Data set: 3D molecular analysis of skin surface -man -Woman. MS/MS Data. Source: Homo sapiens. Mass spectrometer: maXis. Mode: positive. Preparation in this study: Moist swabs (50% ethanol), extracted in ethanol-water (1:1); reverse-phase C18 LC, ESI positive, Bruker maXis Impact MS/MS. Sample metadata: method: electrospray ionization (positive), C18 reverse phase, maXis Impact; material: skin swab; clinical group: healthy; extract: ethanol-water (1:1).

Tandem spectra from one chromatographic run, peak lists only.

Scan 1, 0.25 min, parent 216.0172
|| mz || I ||
|| 104.109 || 3960 ||
|| 106.974 || 4060 ||
|| 150.018 || 9999 ||
|| 156.970 || 3862 ||
|| 158.967 || 4157 ||
|| 170.835 || 4555 ||
|| 173.059 || 4851 ||
|| 174.005 || 5146 ||
|| 179.087 || 4355 ||
|| 198.027 || 3664 ||
|| 198.934 || 4257 ||
|| 199.029 || 4060 ||
|| 200.017 || 7524 ||
|| 216.014 || 4455 ||

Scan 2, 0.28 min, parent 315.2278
|| mz || I ||
|| 76.976 || 1152 ||
|| 98.986 || 1010 ||
|| 121.036 || 970 ||
|| 135.003 || 1030 ||
|| 165.992 || 990 ||
|| 197.102 || 1050 ||
|| 225.051 || 990 ||
|| 228.959 || 1030 ||
|| 253.091 || 1050 ||
|| 255.077 || 950 ||
|| 259.097 || 1152 ||
|| 273.990 || 1091 ||
|| 279.020 || 1010 ||
|| 315.228 || 9999 ||

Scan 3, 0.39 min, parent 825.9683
|| mz || I ||
|| 254.924 || 2568 ||
|| 317.933 || 1892 ||
|| 357.910 || 2905 ||
|| 358.889 || 1892 ||
|| 427.916 || 1689 ||
|| 467.911 || 2634 ||
|| 579.932 || 2331 ||
|| 581.932 || 2398 ||
|| 584.933 || 3039 ||
|| 620.597 || 1756 ||
|| 658.001 || 2263 ||
|| 693.950 || 3413 ||
|| 695.966 || 1959 ||
|| 825.961 || 9999 ||

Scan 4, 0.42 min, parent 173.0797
|| mz || I ||
|| 113.071 || 8215 ||
|| 120.105 || 7944 ||
|| 126.901 || 6024 ||
|| 129.067 || 5889 ||
|| 129.101 || 6984 ||
|| 141.063 || 7944 ||
|| 145.089 || 5618 ||
|| 154.037 || 9999 ||
|| 155.107 || 6436 ||
|| 156.016 || 6165 ||
|| 156.042 || 7120 ||
|| 156.071 || 6984 ||
|| 171.007 || 6436 ||
|| 171.061 || 6713 ||

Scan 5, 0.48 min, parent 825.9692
|| mz || I ||
|| 154.999 || 1111 ||
|| 204.060 || 1203 ||
|| 217.028 || 1273 ||
|| 245.891 || 2522 ||
|| 247.891 || 2893 ||
|| 268.885 || 1343 ||
|| 303.936 || 1134 ||
|| 337.893 || 1157 ||
|| 402.294 || 1250 ||
|| 472.936 || 1296 ||
|| 581.699 || 1134 ||
|| 581.940 || 2685 ||
|| 693.946 || 1528 ||
|| 825.963 || 9999 ||

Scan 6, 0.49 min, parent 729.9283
|| mz || I ||
|| 212.913 || 5112 ||
|| 245.895 || 4777 ||
|| 261.861 || 7333 ||
|| 263.879 || 4777 ||
|| 308.974 || 4221 ||
|| 317.902 || 4443 ||
|| 323.096 || 5668 ||
|| 357.906 || 4443 ||
|| 373.867 || 5112 ||
|| 388.436 || 6000 ||
|| 413.249 || 4443 ||
|| 505.903 || 4555 ||
|| 576.512 || 6332 ||
|| 729.919 || 9999 ||

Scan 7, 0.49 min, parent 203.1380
|| mz || I ||
|| 99.003 || 4470 ||
|| 105.068 || 3332 ||
|| 121.130 || 4167 ||
|| 124.072 || 3105 ||
|| 131.000 || 3029 ||
|| 132.100 || 6059 ||
|| 133.011 || 4772 ||
|| 137.965 || 3029 ||
|| 161.964 || 3484 ||
|| 167.040 || 3864 ||
|| 173.038 || 4016 ||
|| 182.978 || 3635 ||
|| 201.075 || 3940 ||
|| 203.139 || 9999 ||

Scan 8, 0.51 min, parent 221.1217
|| mz || I ||
|| 125.096 || 9058 ||
|| 132.103 || 7169 ||
|| 133.104 || 7355 ||
|| 162.118 || 7732 ||
|| 163.019 || 9999 ||
|| 175.084 || 9618 ||
|| 176.117 || 9999 ||
|| 182.946 || 8677 ||
|| 191.080 || 8300 ||
|| 194.959 || 8300 ||
|| 202.107 || 9431 ||
|| 203.112 || 9813 ||
|| 206.073 || 9431 ||
|| 219.134 || 9618 ||

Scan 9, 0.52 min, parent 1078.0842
|| mz || I ||
|| 157.083 || 9999 ||
|| 158.082 || 3855 ||
|| 241.008 || 4062 ||
|| 342.916 || 3957 ||
|| 453.021 || 3855 ||
|| 559.834 || 3957 ||
|| 584.482 || 4062 ||
|| 754.274 || 4270 ||
|| 788.000 || 5414 ||
|| 799.421 || 5834 ||
|| 917.505 || 4582 ||
|| 919.043 || 4895 ||
|| 962.940 || 4792 ||
|| 999.520 || 4270 ||

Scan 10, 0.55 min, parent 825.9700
|| mz || I ||
|| 165.924 || 1466 ||
|| 175.985 || 1369 ||
|| 185.948 || 1418 ||
|| 232.933 || 1346 ||
|| 238.955 || 1178 ||
|| 247.891 || 1346 ||
|| 247.938 || 1297 ||
|| 358.892 || 1153 ||
|| 360.888 || 1274 ||
|| 381.296 || 1178 ||
|| 451.903 || 1418 ||
|| 469.914 || 1850 ||
|| 583.919 || 1202 ||
|| 825.960 || 9999 ||

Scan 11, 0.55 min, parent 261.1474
|| mz || I ||
|| 130.048 || 5302 ||
|| 132.099 || 6266 ||
|| 143.080 || 5541 ||
|| 155.111 || 7469 ||
|| 161.096 || 6147 ||
|| 173.048 || 5541 ||
|| 184.097 || 7111 ||
|| 197.125 || 8075 ||
|| 198.137 || 4701 ||
|| 207.079 || 5183 ||
|| 215.135 || 5904 ||
|| 243.082 || 8075 ||
|| 243.129 || 9999 ||
|| 244.148 || 5302 ||

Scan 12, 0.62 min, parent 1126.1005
|| mz || I ||
|| 188.075 || 9999 ||
|| 203.050 || 2585 ||
|| 205.099 || 7348 ||
|| 207.099 || 3130 ||
|| 281.038 || 2788 ||
|| 297.122 || 3332 ||
|| 572.519 || 3469 ||
|| 818.484 || 3401 ||
|| 902.556 || 2788 ||
|| 909.985 || 3198 ||
|| 918.988 || 2925 ||
|| 922.026 || 2585 ||
|| 982.853 || 2654 ||
|| 1034.014 || 2788 ||

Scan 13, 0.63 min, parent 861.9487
|| mz || I ||
|| 122.089 || 4887 ||
|| 313.034 || 7109 ||
|| 339.116 || 3999 ||
|| 405.874 || 3999 ||
|| 524.003 || 4665 ||
|| 532.015 || 5224 ||
|| 586.865 || 4111 ||
|| 591.401 || 5000 ||
|| 627.005 || 4665 ||
|| 634.381 || 3999 ||
|| 694.913 || 6332 ||
|| 742.498 || 5224 ||
|| 811.423 || 6332 ||
|| 861.949 || 9999 ||

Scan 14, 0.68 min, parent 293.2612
|| mz || I ||
|| 160.134 || 9999 ||
|| 161.135 || 2500 ||
|| 162.144 || 1238 ||
|| 221.122 || 971 ||
|| 245.010 || 1432 ||
|| 245.948 || 801 ||
|| 247.036 || 1019 ||
|| 268.790 || 1044 ||
|| 273.209 || 777 ||
|| 274.102 || 679 ||
|| 278.173 || 1213 ||
|| 291.102 || 922 ||
|| 291.132 || 995 ||
|| 291.224 || 728 ||

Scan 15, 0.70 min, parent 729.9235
|| mz || I ||
|| 185.124 || 1555 ||
|| 248.066 || 1777 ||
|| 319.369 || 1511 ||
|| 483.949 || 2356 ||
|| 486.917 || 2134 ||
|| 551.188 || 2044 ||
|| 574.979 || 2178 ||
|| 600.154 || 1911 ||
|| 606.034 || 1955 ||
|| 629.883 || 1466 ||
|| 654.936 || 1600 ||
|| 724.126 || 1733 ||
|| 726.946 || 1511 ||
|| 729.922 || 9999 ||

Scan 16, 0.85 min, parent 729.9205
|| mz || I ||
|| 228.889 || 2656 ||
|| 237.861 || 2798 ||
|| 252.932 || 3076 ||
|| 261.912 || 2656 ||
|| 262.884 || 3635 ||
|| 263.862 || 2866 ||
|| 263.902 || 2588 ||
|| 333.932 || 2656 ||
|| 353.904 || 2447 ||
|| 597.923 || 4126 ||
|| 612.193 || 2517 ||
|| 637.483 || 2588 ||
|| 645.457 || 3496 ||
|| 729.924 || 9999 ||

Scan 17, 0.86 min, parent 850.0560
|| mz || I ||
|| 222.011 || 4563 ||
|| 299.934 || 3979 ||
|| 339.952 || 3496 ||
|| 390.022 || 6020 ||
|| 522.023 || 3591 ||
|| 585.935 || 4174 ||
|| 597.009 || 3689 ||
|| 602.379 || 4077 ||
|| 634.547 || 3884 ||
|| 689.133 || 3591 ||
|| 786.040 || 4563 ||
|| 807.998 || 9999 ||
|| 809.037 || 4077 ||
|| 850.055 || 6406 ||

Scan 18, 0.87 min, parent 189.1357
|| mz || I ||
|| 97.970 || 5259 ||
|| 118.065 || 4846 ||
|| 128.072 || 3197 ||
|| 128.992 || 5153 ||
|| 141.054 || 4021 ||
|| 142.067 || 4536 ||
|| 143.072 || 8764 ||
|| 144.081 || 3711 ||
|| 144.976 || 4021 ||
|| 146.060 || 9999 ||
|| 147.080 || 4742 ||
|| 150.955 || 4432 ||
|| 152.001 || 4125 ||
|| 167.978 || 7009 ||

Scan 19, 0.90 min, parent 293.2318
|| mz || I ||
|| 90.045 || 1078 ||
|| 140.110 || 1078 ||
|| 160.133 || 9999 ||
|| 161.073 || 875 ||
|| 161.096 || 1108 ||
|| 161.134 || 2595 ||
|| 162.143 || 1312 ||
|| 175.056 || 1020 ||
|| 210.149 || 1283 ||
|| 211.070 || 729 ||
|| 213.881 || 1166 ||
|| 273.213 || 933 ||
|| 278.216 || 1078 ||
|| 291.149 || 991 ||

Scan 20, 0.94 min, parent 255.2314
|| mz || I ||
|| 94.947 || 8183 ||
|| 117.011 || 6181 ||
|| 121.102 || 9999 ||
|| 188.000 || 6728 ||
|| 195.003 || 7270 ||
|| 195.098 || 5092 ||
|| 213.012 || 6547 ||
|| 219.202 || 6362 ||
|| 237.158 || 7997 ||
|| 239.151 || 6908 ||
|| 252.995 || 6547 ||
|| 253.097 || 5273 ||
|| 253.135 || 5820 ||
|| 253.189 || 6728 ||

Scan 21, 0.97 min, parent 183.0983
|| mz || I ||
|| 97.968 || 1814 ||
|| 112.960 || 2325 ||
|| 119.049 || 2232 ||
|| 119.089 || 2093 ||
|| 123.045 || 2232 ||
|| 125.963 || 2325 ||
|| 141.958 || 6928 ||
|| 142.963 || 2325 ||
|| 143.965 || 1814 ||
|| 159.971 || 2325 ||
|| 165.086 || 1953 ||
|| 170.056 || 1953 ||
|| 181.083 || 4233 ||
|| 183.099 || 9999 ||

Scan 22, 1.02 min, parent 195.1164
|| mz || I ||
|| 95.948 || 4802 ||
|| 120.055 || 9003 ||
|| 135.109 || 7603 ||
|| 145.064 || 4802 ||
|| 146.054 || 9003 ||
|| 153.995 || 7800 ||
|| 154.989 || 9999 ||
|| 161.058 || 6602 ||
|| 174.097 || 9999 ||
|| 174.986 || 8002 ||
|| 192.985 || 5000 ||
|| 195.118 || 8603 ||

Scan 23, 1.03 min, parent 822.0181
|| mz || I ||
|| 138.166 || 6874 ||
|| 216.951 || 6406 ||
|| 218.208 || 6562 ||
|| 284.931 || 9999 ||
|| 287.045 || 7187 ||
|| 307.914 || 7499 ||
|| 322.935 || 6874 ||
|| 399.146 || 8593 ||
|| 447.916 || 6406 ||
|| 467.928 || 7187 ||
|| 572.271 || 7499 ||
|| 579.938 || 6718 ||
|| 630.727 || 7031 ||
|| 805.949 || 8437 ||

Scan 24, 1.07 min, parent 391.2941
|| mz || I ||
|| 113.138 || 4326 ||
|| 149.021 || 9999 ||
|| 167.036 || 9135 ||
|| 174.010 || 4711 ||
|| 201.148 || 4807 ||
|| 207.010 || 6152 ||
|| 207.128 || 4614 ||
|| 225.123 || 4423 ||
|| 281.134 || 2885 ||
|| 286.886 || 3750 ||
|| 304.807 || 3174 ||
|| 311.164 || 4614 ||
|| 332.987 || 4038 ||
|| 333.273 || 3462 ||

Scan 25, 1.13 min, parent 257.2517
|| mz || I ||
|| 131.107 || 3491 ||
|| 133.083 || 4150 ||
|| 153.131 || 3679 ||
|| 193.085 || 4245 ||
|| 196.995 || 4433 ||
|| 198.989 || 3300 ||
|| 203.944 || 3300 ||
|| 223.046 || 3774 ||
|| 223.124 || 4621 ||
|| 229.042 || 4150 ||
|| 238.226 || 4340 ||
|| 239.200 || 4621 ||
|| 247.996 || 3300 ||
|| 257.250 || 9999 ||

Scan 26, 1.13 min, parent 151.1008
|| mz || I ||
|| 113.961 || 3369 ||
|| 131.995 || 2391 ||
|| 132.048 || 5434 ||
|| 134.984 || 3261 ||
|| 135.044 || 4021 ||
|| 135.098 || 9999 ||

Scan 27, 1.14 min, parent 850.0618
|| mz || I ||
|| 227.933 || 4145 ||
|| 316.919 || 2846 ||
|| 341.951 || 2763 ||
|| 378.998 || 2846 ||
|| 543.951 || 2114 ||
|| 572.390 || 4797 ||
|| 597.499 || 3415 ||
|| 615.921 || 3171 ||
|| 622.219 || 2763 ||
|| 681.979 || 3252 ||
|| 701.892 || 2763 ||
|| 702.330 || 3576 ||
|| 807.991 || 9999 ||
|| 847.929 || 2357 ||

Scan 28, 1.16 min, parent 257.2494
|| mz || I ||
|| 121.102 || 9822 ||
|| 125.034 || 9999 ||
|| 130.064 || 9120 ||
|| 159.024 || 4036 ||
|| 159.132 || 7717 ||
|| 177.090 || 8773 ||
|| 195.098 || 1578 ||
|| 215.214 || 9297 ||
|| 219.232 || 6140 ||
|| 222.067 || 3332 ||
|| 238.143 || 4560 ||
|| 239.150 || 6140 ||
|| 255.032 || 7015 ||
|| 255.264 || 4209 ||

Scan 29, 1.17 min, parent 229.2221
|| mz || I ||
|| 113.961 || 6607 ||
|| 118.086 || 8394 ||
|| 124.978 || 6961 ||
|| 135.946 || 7675 ||
|| 143.029 || 7858 ||
|| 145.931 || 6961 ||
|| 164.902 || 5536 ||
|| 170.084 || 9462 ||
|| 183.037 || 6961 ||
|| 183.119 || 9999 ||
|| 188.970 || 6430 ||
|| 195.916 || 8571 ||
|| 227.059 || 9999 ||
|| 227.097 || 6070 ||

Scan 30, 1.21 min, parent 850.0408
|| mz || I ||
|| 270.106 || 3496 ||
|| 455.026 || 4472 ||
|| 550.982 || 3008 ||
|| 584.971 || 2846 ||
|| 610.982 || 4309 ||
|| 732.757 || 3171 ||
|| 753.126 || 3252 ||
|| 760.917 || 3820 ||
|| 806.277 || 3496 ||
|| 807.997 || 9999 ||
|| 808.544 || 3740 ||
|| 809.017 || 4553 ||
|| 817.966 || 2846 ||
|| 850.048 || 5449 ||

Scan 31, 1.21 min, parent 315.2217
|| mz || I ||
|| 149.058 || 3549 ||
|| 155.197 || 3044 ||
|| 175.947 || 1014 ||
|| 223.014 || 3332 ||
|| 223.055 || 2536 ||
|| 226.011 || 2463 ||
|| 227.062 || 2754 ||
|| 233.033 || 3044 ||
|| 256.257 || 2463 ||
|| 273.035 || 3044 ||
|| 291.102 || 2536 ||
|| 299.081 || 3479 ||
|| 313.208 || 2827 ||
|| 315.222 || 9999 ||

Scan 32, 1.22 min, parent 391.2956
|| mz || I ||
|| 149.027 || 9999 ||
|| 170.055 || 2232 ||
|| 219.020 || 3398 ||
|| 286.098 || 5922 ||
|| 299.060 || 3010 ||
|| 300.028 || 4370 ||
|| 305.224 || 3300 ||
|| 315.090 || 3203 ||
|| 331.148 || 4853 ||
|| 351.254 || 2330 ||
|| 352.213 || 4077 ||
|| 373.040 || 4465 ||

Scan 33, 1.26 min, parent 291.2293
|| mz || I ||
|| 140.107 || 2680 ||
|| 142.122 || 3073 ||
|| 144.990 || 3408 ||
|| 160.134 || 9999 ||
|| 161.068 || 2571 ||
|| 161.139 || 3127 ||
|| 161.192 || 2514 ||
|| 179.068 || 2514 ||
|| 203.115 || 3183 ||
|| 208.177 || 2737 ||
|| 209.112 || 2680 ||
|| 272.230 || 3352 ||
|| 276.810 || 3464 ||
|| 289.220 || 4357 ||

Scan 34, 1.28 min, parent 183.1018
|| mz || I ||
|| 97.972 || 2651 ||
|| 109.065 || 542 ||
|| 124.996 || 3193 ||
|| 125.983 || 1265 ||
|| 141.958 || 9999 ||
|| 155.106 || 2108 ||
|| 158.911 || 2771 ||
|| 159.966 || 2289 ||
|| 167.017 || 1927 ||
|| 181.091 || 3193 ||
|| 183.100 || 6445 ||

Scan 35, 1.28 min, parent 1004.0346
|| mz || I ||
|| 342.389 || 1393 ||
|| 493.845 || 1361 ||
|| 538.040 || 1139 ||
|| 590.902 || 1297 ||
|| 658.726 || 1329 ||
|| 809.490 || 1424 ||
|| 812.851 || 1361 ||
|| 839.490 || 1772 ||
|| 846.007 || 1645 ||
|| 942.209 || 1867 ||
|| 943.994 || 9999 ||
|| 944.063 || 1867 ||
|| 944.989 || 6552 ||
|| 945.997 || 1741 ||

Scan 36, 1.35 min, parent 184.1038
|| mz || I ||
|| 126.091 || 8748 ||
|| 127.096 || 6871 ||
|| 141.953 || 8748 ||
|| 143.962 || 8748 ||
|| 144.002 || 7081 ||
|| 155.073 || 9999 ||
|| 159.964 || 6040 ||
|| 160.965 || 9999 ||
|| 167.035 || 7707 ||
|| 169.055 || 9999 ||

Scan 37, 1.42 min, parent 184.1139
|| mz || I ||
|| 113.119 || 4934 ||
|| 113.963 || 5586 ||
|| 125.059 || 6753 ||
|| 125.983 || 4676 ||
|| 126.827 || 6362 ||
|| 141.959 || 9999 ||
|| 143.115 || 5325 ||
|| 144.122 || 5846 ||
|| 144.993 || 5325 ||
|| 155.130 || 5716 ||
|| 156.136 || 4804 ||
|| 165.058 || 6362 ||
|| 166.984 || 5976 ||
|| 169.089 || 5195 ||

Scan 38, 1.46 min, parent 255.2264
|| mz || I ||
|| 135.021 || 9276 ||
|| 143.113 || 4638 ||
|| 151.111 || 5361 ||
|| 151.807 || 2029 ||
|| 195.062 || 6664 ||
|| 195.098 || 7392 ||
|| 202.908 || 4492 ||
|| 214.062 || 5942 ||
|| 214.196 || 2319 ||
|| 219.126 || 6376 ||
|| 219.220 || 9999 ||
|| 220.096 || 6664 ||
|| 237.207 || 5507 ||
|| 239.154 || 7826 ||

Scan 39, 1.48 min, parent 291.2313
|| mz || I ||
|| 102.093 || 4875 ||
|| 124.112 || 3801 ||
|| 125.058 || 3718 ||
|| 139.041 || 7192 ||
|| 142.124 || 4875 ||
|| 146.114 || 3884 ||
|| 160.135 || 9999 ||
|| 180.063 || 3635 ||
|| 229.010 || 3635 ||
|| 237.143 || 4379 ||
|| 251.043 || 3554 ||
|| 266.927 || 3388 ||
|| 273.295 || 3635 ||
|| 289.169 || 3635 ||

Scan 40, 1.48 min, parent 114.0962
|| mz || I ||
|| 98.956 || 5263 ||
|| 111.050 || 3508 ||
|| 111.964 || 5438 ||
|| 112.027 || 9999 ||

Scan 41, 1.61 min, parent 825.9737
|| mz || I ||
|| 148.966 || 2632 ||
|| 163.835 || 2583 ||
|| 175.995 || 2153 ||
|| 212.925 || 2345 ||
|| 313.024 || 2583 ||
|| 337.905 || 2822 ||
|| 411.942 || 2106 ||
|| 429.948 || 2583 ||
|| 449.904 || 3300 ||
|| 460.877 || 2106 ||
|| 469.913 || 3923 ||
|| 581.927 || 2727 ||
|| 693.958 || 4353 ||
|| 825.967 || 9999 ||

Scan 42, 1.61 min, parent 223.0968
|| mz || I ||
|| 101.027 || 3249 ||
|| 112.992 || 3332 ||
|| 125.002 || 3249 ||
|| 145.019 || 1417 ||
|| 160.997 || 3249 ||
|| 161.098 || 3501 ||
|| 183.970 || 3750 ||
|| 191.038 || 3584 ||
|| 207.988 || 3999 ||
|| 221.086 || 3667 ||
|| 223.097 || 9999 ||

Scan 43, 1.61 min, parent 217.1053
|| mz || I ||
|| 125.983 || 2856 ||
|| 141.091 || 2112 ||
|| 157.090 || 1677 ||
|| 159.014 || 2732 ||
|| 169.978 || 2610 ||
|| 174.990 || 621 ||
|| 183.093 || 745 ||
|| 183.145 || 3415 ||
|| 186.030 || 1925 ||
|| 197.093 || 2856 ||
|| 197.135 || 3044 ||
|| 217.102 || 9999 ||

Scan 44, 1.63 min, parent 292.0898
|| mz || I ||
|| 109.918 || 2934 ||
|| 111.048 || 3112 ||
|| 123.044 || 5268 ||
|| 125.878 || 2514 ||
|| 139.038 || 9999 ||
|| 149.037 || 2514 ||
|| 160.132 || 8202 ||
|| 161.144 || 2873 ||
|| 166.062 || 2695 ||
|| 176.928 || 2873 ||
|| 180.929 || 2873 ||
|| 181.038 || 2873 ||
|| 182.082 || 2695 ||
|| 197.138 || 2695 ||

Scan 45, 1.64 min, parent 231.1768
|| mz || I ||
|| 134.105 || 6377 ||
|| 153.124 || 3275 ||
|| 154.977 || 6036 ||
|| 155.101 || 6895 ||
|| 161.045 || 8790 ||
|| 170.024 || 6036 ||
|| 182.991 || 6377 ||
|| 190.961 || 6377 ||
|| 196.061 || 8617 ||
|| 197.079 || 6036 ||
|| 215.021 || 9999 ||
|| 229.016 || 6895 ||
|| 229.142 || 4654 ||
|| 229.235 || 8790 ||

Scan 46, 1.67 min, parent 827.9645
|| mz || I ||
|| 245.897 || 3122 ||
|| 247.886 || 2434 ||
|| 263.927 || 3281 ||
|| 301.851 || 2646 ||
|| 304.936 || 2275 ||
|| 335.899 || 2539 ||
|| 449.917 || 3916 ||
|| 451.915 || 2751 ||
|| 469.927 || 4021 ||
|| 581.914 || 2328 ||
|| 693.920 || 2328 ||
|| 705.360 || 2593 ||
|| 823.633 || 2697 ||
|| 825.975 || 9999 ||

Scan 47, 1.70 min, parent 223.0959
|| mz || I ||
|| 127.883 || 2986 ||
|| 134.096 || 2536 ||
|| 138.124 || 1493 ||
|| 145.052 || 4179 ||
|| 147.083 || 4328 ||
|| 176.082 || 2986 ||
|| 176.936 || 2536 ||
|| 182.900 || 2837 ||
|| 221.069 || 1493 ||
|| 221.106 || 2015 ||
|| 223.096 || 9999 ||

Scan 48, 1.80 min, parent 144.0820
|| mz || I ||
|| 110.060 || 4834 ||
|| 115.028 || 5273 ||
|| 115.086 || 3625 ||
|| 116.027 || 5385 ||
|| 126.948 || 4174 ||
|| 129.119 || 4943 ||
|| 144.082 || 9999 ||

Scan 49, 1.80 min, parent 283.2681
|| mz || I ||
|| 115.075 || 8037 ||
|| 131.000 || 9109 ||
|| 152.057 || 8214 ||
|| 191.181 || 7323 ||
|| 223.097 || 9463 ||
|| 224.100 || 8214 ||
|| 225.057 || 8396 ||
|| 237.039 || 7501 ||
|| 239.151 || 7141 ||
|| 265.183 || 7860 ||
|| 265.251 || 7860 ||
|| 281.134 || 8396 ||
|| 281.258 || 7678 ||
|| 283.265 || 9999 ||

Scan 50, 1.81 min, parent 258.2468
|| mz || I ||
|| 97.100 || 7142 ||
|| 129.067 || 7302 ||
|| 131.073 || 5554 ||
|| 140.957 || 6350 ||
|| 147.074 || 6506 ||
|| 172.980 || 7458 ||
|| 199.090 || 9999 ||
|| 212.983 || 6350 ||
|| 217.104 || 7142 ||
|| 220.211 || 6030 ||
|| 235.989 || 6666 ||
|| 243.116 || 9367 ||
|| 255.124 || 6030 ||
|| 256.273 || 6190 ||

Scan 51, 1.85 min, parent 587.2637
|| mz || I ||
|| 97.992 || 6098 ||
|| 154.017 || 5200 ||
|| 185.021 || 6000 ||
|| 209.060 || 5097 ||
|| 249.074 || 5800 ||
|| 313.117 || 8197 ||
|| 314.113 || 4499 ||
|| 372.125 || 4399 ||
|| 415.123 || 4399 ||
|| 450.190 || 5097 ||
|| 452.669 || 4399 ||
|| 453.164 || 4799 ||
|| 459.170 || 4799 ||
|| 587.267 || 9999 ||

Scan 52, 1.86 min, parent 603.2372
|| mz || I ||
|| 173.001 || 6791 ||
|| 257.147 || 8866 ||
|| 267.079 || 7924 ||
|| 297.145 || 6978 ||
|| 326.065 || 9812 ||
|| 327.101 || 7732 ||
|| 338.068 || 9999 ||
|| 378.046 || 6978 ||
|| 386.086 || 7170 ||
|| 431.100 || 7170 ||
|| 514.263 || 6791 ||
|| 516.160 || 7170 ||
|| 517.159 || 9620 ||
|| 601.617 || 8299 ||

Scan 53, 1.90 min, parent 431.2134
|| mz || I ||
|| 79.935 || 1571 ||
|| 101.936 || 1413 ||
|| 130.016 || 1597 ||
|| 147.076 || 1256 ||
|| 183.045 || 2983 ||
|| 189.057 || 1283 ||
|| 203.038 || 1388 ||
|| 257.148 || 5551 ||
|| 258.144 || 1413 ||
|| 275.162 || 9999 ||
|| 286.142 || 1335 ||
|| 294.143 || 1806 ||
|| 355.102 || 1361 ||
|| 363.944 || 1308 ||

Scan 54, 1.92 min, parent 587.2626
|| mz || I ||
|| 97.992 || 4367 ||
|| 124.015 || 2790 ||
|| 142.018 || 3156 ||
|| 183.051 || 5156 ||
|| 249.060 || 2842 ||
|| 257.155 || 3894 ||
|| 297.143 || 4316 ||
|| 313.115 || 9999 ||
|| 314.117 || 3630 ||
|| 315.113 || 3264 ||
|| 371.147 || 2632 ||
|| 401.224 || 2683 ||
|| 501.185 || 5107 ||
|| 587.266 || 7104 ||

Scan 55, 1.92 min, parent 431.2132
|| mz || I ||
|| 111.080 || 3193 ||
|| 147.074 || 2539 ||
|| 183.042 || 4538 ||
|| 185.059 || 2153 ||
|| 202.052 || 2153 ||
|| 239.145 || 2307 ||
|| 257.152 || 8691 ||
|| 258.155 || 3115 ||
|| 273.960 || 2038 ||
|| 275.159 || 9999 ||
|| 275.192 || 2384 ||
|| 283.073 || 1961 ||
|| 329.116 || 2153 ||
|| 409.208 || 2038 ||

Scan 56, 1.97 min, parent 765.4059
|| mz || I ||
|| 111.082 || 3017 ||
|| 129.064 || 2066 ||
|| 130.043 || 2458 ||
|| 147.078 || 2179 ||
|| 148.074 || 3520 ||
|| 190.162 || 3408 ||
|| 257.143 || 7543 ||
|| 263.921 || 2458 ||
|| 274.049 || 2012 ||
|| 275.160 || 9999 ||
|| 277.151 || 2179 ||
|| 453.677 || 3127 ||
|| 492.201 || 1899 ||
|| 536.984 || 1955 ||

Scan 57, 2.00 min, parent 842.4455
|| mz || I ||
|| 80.884 || 1021 ||
|| 257.149 || 2688 ||
|| 275.159 || 3750 ||
|| 297.142 || 9999 ||
|| 297.716 || 1021 ||
|| 331.112 || 1166 ||
|| 399.130 || 1271 ||
|| 401.122 || 1250 ||
|| 457.210 || 1000 ||
|| 501.186 || 2563 ||
|| 568.296 || 1875 ||
|| 571.296 || 3916 ||
|| 572.288 || 1792 ||
|| 587.257 || 1417 ||

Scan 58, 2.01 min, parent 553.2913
|| mz || I ||
|| 111.082 || 3130 ||
|| 130.052 || 3191 ||
|| 149.080 || 2944 ||
|| 205.014 || 3557 ||
|| 236.154 || 3925 ||
|| 257.150 || 6074 ||
|| 258.152 || 3005 ||
|| 275.159 || 9140 ||
|| 277.161 || 3066 ||
|| 279.135 || 9999 ||
|| 279.302 || 3005 ||
|| 280.141 || 4111 ||
|| 451.712 || 3925 ||
|| 538.483 || 3066 ||

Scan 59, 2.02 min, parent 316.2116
|| mz || I ||
|| 152.148 || 3047 ||
|| 160.067 || 3047 ||
|| 167.038 || 3281 ||
|| 213.055 || 3750 ||
|| 215.117 || 3125 ||
|| 216.127 || 4218 ||
|| 220.187 || 4218 ||
|| 246.879 || 3984 ||
|| 255.232 || 3281 ||
|| 265.070 || 4453 ||
|| 265.180 || 3750 ||
|| 290.184 || 3593 ||
|| 298.149 || 3828 ||
|| 316.213 || 9999 ||

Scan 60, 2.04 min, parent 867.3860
|| mz || I ||
|| 207.026 || 2101 ||
|| 251.012 || 4929 ||
|| 317.082 || 2185 ||
|| 319.072 || 1988 ||
|| 319.123 || 3894 ||
|| 591.235 || 2436 ||
|| 593.225 || 9999 ||
|| 593.264 || 3950 ||
|| 593.273 || 3474 ||
|| 594.232 || 3586 ||
|| 594.266 || 2549 ||
|| 595.236 || 1960 ||
|| 596.245 || 1904 ||
|| 867.374 || 1821 ||

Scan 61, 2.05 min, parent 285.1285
|| mz || I ||
|| 95.960 || 5293 ||
|| 121.099 || 4938 ||
|| 133.087 || 5528 ||
|| 190.096 || 5763 ||
|| 199.017 || 5293 ||
|| 203.151 || 5293 ||
|| 213.096 || 5998 ||
|| 221.085 || 6468 ||
|| 235.130 || 9999 ||
|| 240.165 || 5408 ||
|| 267.153 || 6114 ||
|| 269.120 || 4938 ||
|| 276.118 || 5408 ||
|| 283.177 || 6819 ||

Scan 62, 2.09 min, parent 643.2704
|| mz || I ||
|| 147.102 || 2193 ||
|| 194.867 || 2296 ||
|| 207.062 || 2193 ||
|| 280.021 || 3061 ||
|| 281.141 || 2296 ||
|| 297.143 || 9999 ||
|| 298.143 || 4133 ||
|| 299.990 || 2500 ||
|| 304.123 || 2551 ||
|| 317.054 || 3061 ||
|| 413.266 || 2142 ||
|| 445.209 || 2245 ||
|| 462.271 || 2397 ||
|| 524.599 || 2397 ||

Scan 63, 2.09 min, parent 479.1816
|| mz || I ||
|| 115.038 || 3088 ||
|| 139.045 || 3825 ||
|| 152.052 || 3154 ||
|| 154.175 || 3154 ||
|| 169.058 || 3757 ||
|| 175.982 || 3020 ||
|| 178.067 || 6240 ||
|| 179.038 || 3488 ||
|| 185.086 || 3020 ||
|| 194.065 || 3423 ||
|| 227.096 || 9999 ||
|| 235.057 || 2954 ||
|| 279.079 || 3154 ||
|| 283.155 || 2885 ||

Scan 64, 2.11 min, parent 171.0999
|| mz || I ||
|| 85.059 || 5000 ||
|| 110.031 || 5746 ||
|| 111.008 || 8193 ||
|| 111.052 || 4787 ||
|| 113.024 || 3086 ||
|| 113.963 || 2873 ||
|| 126.955 || 3830 ||
|| 131.927 || 5214 ||
|| 135.135 || 4148 ||
|| 142.060 || 2978 ||
|| 144.002 || 3723 ||
|| 159.107 || 1701 ||
|| 169.050 || 2873 ||
|| 171.097 || 9999 ||

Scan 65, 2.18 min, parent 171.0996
|| mz || I ||
|| 92.009 || 1496 ||
|| 111.004 || 1496 ||
|| 116.055 || 1531 ||
|| 123.083 || 1734 ||
|| 125.062 || 1972 ||
|| 169.052 || 2619 ||
|| 169.086 || 1428 ||
|| 171.100 || 9999 ||

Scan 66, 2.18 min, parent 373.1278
|| mz || I ||
|| 103.092 || 1568 ||
|| 145.095 || 2451 ||
|| 171.103 || 2157 ||
|| 227.131 || 1715 ||
|| 265.183 || 1617 ||
|| 299.962 || 1960 ||
|| 309.068 || 2009 ||
|| 321.096 || 1715 ||
|| 337.095 || 1960 ||
|| 354.237 || 1765 ||
|| 357.214 || 3579 ||
|| 363.435 || 2893 ||
|| 371.172 || 2009 ||
|| 373.123 || 9999 ||

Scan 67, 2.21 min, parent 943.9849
|| mz || I ||
|| 332.692 || 2568 ||
|| 468.165 || 2917 ||
|| 503.165 || 3750 ||
|| 536.158 || 3056 ||
|| 555.176 || 2707 ||
|| 561.100 || 2986 ||
|| 611.291 || 3193 ||
|| 615.051 || 2917 ||
|| 615.175 || 3056 ||
|| 625.181 || 2917 ||
|| 668.373 || 2846 ||
|| 815.219 || 3193 ||
|| 852.380 || 2568 ||
|| 943.997 || 9999 ||

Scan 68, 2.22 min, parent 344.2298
|| mz || I ||
|| 95.063 || 2842 ||
|| 123.045 || 3523 ||
|| 125.061 || 2783 ||
|| 125.885 || 2783 ||
|| 153.054 || 3579 ||
|| 168.856 || 3466 ||
|| 170.056 || 2954 ||
|| 177.111 || 2614 ||
|| 185.081 || 5795 ||
|| 253.217 || 2727 ||
|| 283.200 || 2842 ||
|| 311.104 || 2556 ||
|| 327.202 || 9999 ||
|| 344.230 || 3010 ||

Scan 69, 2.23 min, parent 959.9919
|| mz || I ||
|| 213.137 || 5850 ||
|| 229.094 || 6170 ||
|| 273.815 || 4361 ||
|| 315.133 || 4361 ||
|| 331.104 || 4576 ||
|| 523.137 || 4895 ||
|| 529.786 || 5531 ||
|| 548.076 || 6489 ||
|| 639.645 || 5638 ||
|| 838.677 || 4468 ||
|| 888.565 || 5215 ||
|| 902.883 || 6385 ||
|| 957.981 || 9999 ||
|| 958.234 || 4788 ||

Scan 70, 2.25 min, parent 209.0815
|| mz || I ||
|| 123.054 || 1538 ||
|| 144.002 || 3286 ||
|| 151.097 || 3427 ||
|| 163.115 || 2378 ||
|| 166.116 || 2866 ||
|| 172.060 || 1399 ||
|| 177.037 || 2866 ||
|| 178.129 || 4336 ||
|| 186.989 || 2168 ||
|| 189.126 || 2098 ||
|| 189.988 || 2447 ||
|| 194.062 || 3357 ||
|| 200.066 || 3567 ||
|| 209.080 || 9999 ||

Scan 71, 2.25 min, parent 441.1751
|| mz || I ||
|| 179.052 || 3413 ||
|| 195.106 || 4365 ||
|| 218.055 || 4126 ||
|| 225.093 || 3571 ||
|| 228.059 || 3730 ||
|| 236.065 || 3730 ||
|| 239.124 || 3491 ||
|| 298.204 || 3413 ||
|| 305.096 || 3413 ||
|| 319.006 || 3967 ||
|| 325.188 || 3650 ||
|| 325.214 || 4047 ||
|| 349.083 || 3491 ||
|| 441.172 || 9999 ||

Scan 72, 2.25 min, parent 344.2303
|| mz || I ||
|| 110.899 || 1048 ||
|| 123.979 || 1089 ||
|| 125.061 || 1432 ||
|| 139.040 || 1532 ||
|| 147.082 || 1230 ||
|| 153.054 || 4497 ||
|| 154.065 || 1230 ||
|| 155.072 || 1089 ||
|| 185.082 || 9999 ||
|| 220.977 || 1532 ||
|| 289.101 || 1069 ||
|| 301.187 || 1210 ||
|| 327.197 || 2137 ||
|| 328.205 || 3025 ||

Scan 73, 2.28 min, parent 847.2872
|| mz || I ||
|| 198.086 || 3659 ||
|| 209.074 || 3576 ||
|| 362.135 || 3740 ||
|| 365.137 || 4309 ||
|| 390.124 || 5283 ||
|| 462.130 || 3984 ||
|| 477.038 || 3659 ||
|| 491.119 || 5039 ||
|| 501.159 || 9999 ||
|| 502.165 || 3659 ||
|| 739.566 || 4145 ||
|| 785.833 || 3820 ||
|| 807.994 || 9594 ||
|| 841.347 || 4065 ||

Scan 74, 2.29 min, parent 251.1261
|| mz || I ||
|| 98.928 || 933 ||
|| 132.833 || 991 ||
|| 153.058 || 933 ||
|| 154.994 || 1295 ||
|| 165.954 || 933 ||
|| 189.093 || 1028 ||
|| 194.076 || 991 ||
|| 204.996 || 857 ||
|| 207.039 || 952 ||
|| 232.080 || 895 ||
|| 233.078 || 933 ||
|| 233.169 || 876 ||
|| 243.796 || 876 ||
|| 251.126 || 9999 ||

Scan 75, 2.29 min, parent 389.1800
|| mz || I ||
|| 123.045 || 1733 ||
|| 138.871 || 1666 ||
|| 149.021 || 3032 ||
|| 151.040 || 1833 ||
|| 167.031 || 1700 ||
|| 255.260 || 1633 ||
|| 257.156 || 1500 ||
|| 267.053 || 1466 ||
|| 330.290 || 1466 ||
|| 351.996 || 1566 ||
|| 374.132 || 1600 ||
|| 386.477 || 1666 ||
|| 387.295 || 1566 ||
|| 389.177 || 9999 ||

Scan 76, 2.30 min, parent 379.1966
|| mz || I ||
|| 137.080 || 3813 ||
|| 175.114 || 5336 ||
|| 179.071 || 3899 ||
|| 181.047 || 3305 ||
|| 218.055 || 3645 ||
|| 227.065 || 4321 ||
|| 227.128 || 7372 ||
|| 234.987 || 4321 ||
|| 250.089 || 3728 ||
|| 258.159 || 4406 ||
|| 319.169 || 3305 ||
|| 345.101 || 4321 ||
|| 345.132 || 3645 ||
|| 379.193 || 9999 ||

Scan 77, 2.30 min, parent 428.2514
|| mz || I ||
|| 194.059 || 4179 ||
|| 199.093 || 3059 ||
|| 224.031 || 3059 ||
|| 227.137 || 3359 ||
|| 259.045 || 2837 ||
|| 261.135 || 2837 ||
|| 296.121 || 3283 ||
|| 314.123 || 3208 ||
|| 323.160 || 2837 ||
|| 349.182 || 3657 ||
|| 352.090 || 4328 ||
|| 397.668 || 4104 ||
|| 411.222 || 9999 ||
|| 412.223 || 5522 ||

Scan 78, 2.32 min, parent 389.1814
|| mz || I ||
|| 124.898 || 1581 ||
|| 127.831 || 1542 ||
|| 149.020 || 1542 ||
|| 162.065 || 1817 ||
|| 179.100 || 1699 ||
|| 190.233 || 1817 ||
|| 235.054 || 1581 ||
|| 275.130 || 1621 ||
|| 275.153 || 1778 ||
|| 298.076 || 1778 ||
|| 308.145 || 1976 ||
|| 327.101 || 1858 ||
|| 375.346 || 1621 ||
|| 389.179 || 9999 ||

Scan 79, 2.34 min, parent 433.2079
|| mz || I ||
|| 127.058 || 9286 ||
|| 155.034 || 6961 ||
|| 158.958 || 5891 ||
|| 204.063 || 7681 ||
|| 210.091 || 8394 ||
|| 219.137 || 9642 ||
|| 241.048 || 6251 ||
|| 271.039 || 5891 ||
|| 274.124 || 7681 ||
|| 284.122 || 8394 ||
|| 353.256 || 6783 ||
|| 373.128 || 9464 ||
|| 391.241 || 7681 ||
|| 407.411 || 9999 ||

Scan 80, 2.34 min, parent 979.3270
|| mz || I ||
|| 115.041 || 1442 ||
|| 165.043 || 1254 ||
|| 355.072 || 1348 ||
|| 381.031 || 1567 ||
|| 501.159 || 9999 ||
|| 501.222 || 1348 ||
|| 502.160 || 2351 ||
|| 504.166 || 1317 ||
|| 521.309 || 1411 ||
|| 664.115 || 1317 ||
|| 719.757 || 1317 ||
|| 744.070 || 1348 ||
|| 804.295 || 1849 ||
|| 922.002 || 1567 ||

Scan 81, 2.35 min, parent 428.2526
|| mz || I ||
|| 108.996 || 1792 ||
|| 113.070 || 1583 ||
|| 221.045 || 1500 ||
|| 274.870 || 1666 ||
|| 296.947 || 1875 ||
|| 334.157 || 2208 ||
|| 367.220 || 2208 ||
|| 369.860 || 2208 ||
|| 371.197 || 1583 ||
|| 383.154 || 1750 ||
|| 385.195 || 2042 ||
|| 411.225 || 9999 ||
|| 412.228 || 2876 ||
|| 426.168 || 1708 ||

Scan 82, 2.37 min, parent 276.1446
|| mz || I ||
|| 102.056 || 3479 ||
|| 111.085 || 6591 ||
|| 119.086 || 3044 ||
|| 139.087 || 3261 ||
|| 148.059 || 3261 ||
|| 165.089 || 3044 ||
|| 223.124 || 3623 ||
|| 225.144 || 2827 ||
|| 229.015 || 3188 ||
|| 232.046 || 2898 ||
|| 241.001 || 3044 ||
|| 257.070 || 3913 ||
|| 258.130 || 9999 ||
|| 274.042 || 2971 ||

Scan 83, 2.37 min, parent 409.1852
|| mz || I ||
|| 102.949 || 1784 ||
|| 140.978 || 1826 ||
|| 177.061 || 1784 ||
|| 216.073 || 1701 ||
|| 279.148 || 2863 ||
|| 287.983 || 1826 ||
|| 317.001 || 1826 ||
|| 341.230 || 1950 ||
|| 353.058 || 2863 ||
|| 359.119 || 1909 ||
|| 371.926 || 1701 ||
|| 395.085 || 1909 ||
|| 406.186 || 1784 ||
|| 409.183 || 9999 ||

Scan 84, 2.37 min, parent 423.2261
|| mz || I ||
|| 124.043 || 7391 ||
|| 173.061 || 5651 ||
|| 183.072 || 6378 ||
|| 193.096 || 5506 ||
|| 213.044 || 6520 ||
|| 241.140 || 6235 ||
|| 242.180 || 5942 ||
|| 274.091 || 5651 ||
|| 291.087 || 9999 ||
|| 301.104 || 6668 ||
|| 340.212 || 6087 ||
|| 363.215 || 5651 ||
|| 394.104 || 8262 ||
|| 416.296 || 6087 ||

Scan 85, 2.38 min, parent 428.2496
|| mz || I ||
|| 133.086 || 2971 ||
|| 148.066 || 2342 ||
|| 165.004 || 2285 ||
|| 171.074 || 2571 ||
|| 195.128 || 2800 ||
|| 201.007 || 3029 ||
|| 217.124 || 2342 ||
|| 224.037 || 3200 ||
|| 251.125 || 2514 ||
|| 336.705 || 2514 ||
|| 362.070 || 2571 ||
|| 390.164 || 2514 ||
|| 411.225 || 9999 ||
|| 418.846 || 2856 ||

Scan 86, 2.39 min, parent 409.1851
|| mz || I ||
|| 145.067 || 991 ||
|| 165.055 || 945 ||
|| 168.143 || 945 ||
|| 192.115 || 1014 ||
|| 228.092 || 1083 ||
|| 231.065 || 1014 ||
|| 233.169 || 1567 ||
|| 247.254 || 1175 ||
|| 251.078 || 1060 ||
|| 268.082 || 1152 ||
|| 299.084 || 1106 ||
|| 349.116 || 968 ||
|| 372.959 || 991 ||
|| 409.180 || 9999 ||

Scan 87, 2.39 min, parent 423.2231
|| mz || I ||
|| 130.998 || 1929 ||
|| 152.804 || 2047 ||
|| 161.058 || 2401 ||
|| 201.086 || 1969 ||
|| 241.072 || 2047 ||
|| 252.107 || 1575 ||
|| 267.135 || 1850 ||
|| 284.115 || 1575 ||
|| 291.082 || 4133 ||
|| 344.004 || 2086 ||
|| 347.115 || 1575 ||
|| 365.285 || 2362 ||
|| 418.650 || 2558 ||
|| 423.219 || 9999 ||

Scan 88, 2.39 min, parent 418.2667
|| mz || I ||
|| 149.027 || 2766 ||
|| 168.071 || 2766 ||
|| 237.079 || 2766 ||
|| 282.180 || 2705 ||
|| 283.126 || 3020 ||
|| 285.163 || 2452 ||
|| 303.090 || 3081 ||
|| 317.199 || 2578 ||
|| 331.126 || 2578 ||
|| 383.226 || 3271 ||
|| 400.762 || 3144 ||
|| 401.152 || 2578 ||
|| 401.238 || 9999 ||
|| 403.243 || 3332 ||

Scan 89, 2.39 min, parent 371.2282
|| mz || I ||
|| 133.084 || 4199 ||
|| 135.102 || 4899 ||
|| 139.038 || 4399 ||
|| 191.093 || 4899 ||
|| 221.157 || 3601 ||
|| 281.098 || 3701 ||
|| 293.101 || 4399 ||
|| 308.173 || 3601 ||
|| 309.124 || 4299 ||
|| 352.239 || 5000 ||
|| 354.113 || 4299 ||
|| 363.124 || 5097 ||
|| 369.102 || 6098 ||
|| 371.226 || 9999 ||

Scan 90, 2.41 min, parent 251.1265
|| mz || I ||
|| 116.070 || 893 ||
|| 141.068 || 1089 ||
|| 164.991 || 937 ||
|| 167.076 || 762 ||
|| 176.029 || 1089 ||
|| 192.982 || 850 ||
|| 193.071 || 1067 ||
|| 206.066 || 871 ||
|| 211.018 || 1285 ||
|| 217.062 || 893 ||
|| 231.013 || 1155 ||
|| 249.110 || 697 ||
|| 249.144 || 1111 ||
|| 251.125 || 9999 ||

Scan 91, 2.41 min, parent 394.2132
|| mz || I ||
|| 122.975 || 2834 ||
|| 123.965 || 2459 ||
|| 140.957 || 2834 ||
|| 149.024 || 4652 ||
|| 150.029 || 2726 ||
|| 156.075 || 4011 ||
|| 177.034 || 2406 ||
|| 193.079 || 2513 ||
|| 205.048 || 2674 ||
|| 241.146 || 2566 ||
|| 281.081 || 2994 ||
|| 342.057 || 2619 ||
|| 363.025 || 2351 ||
|| 394.212 || 9999 ||
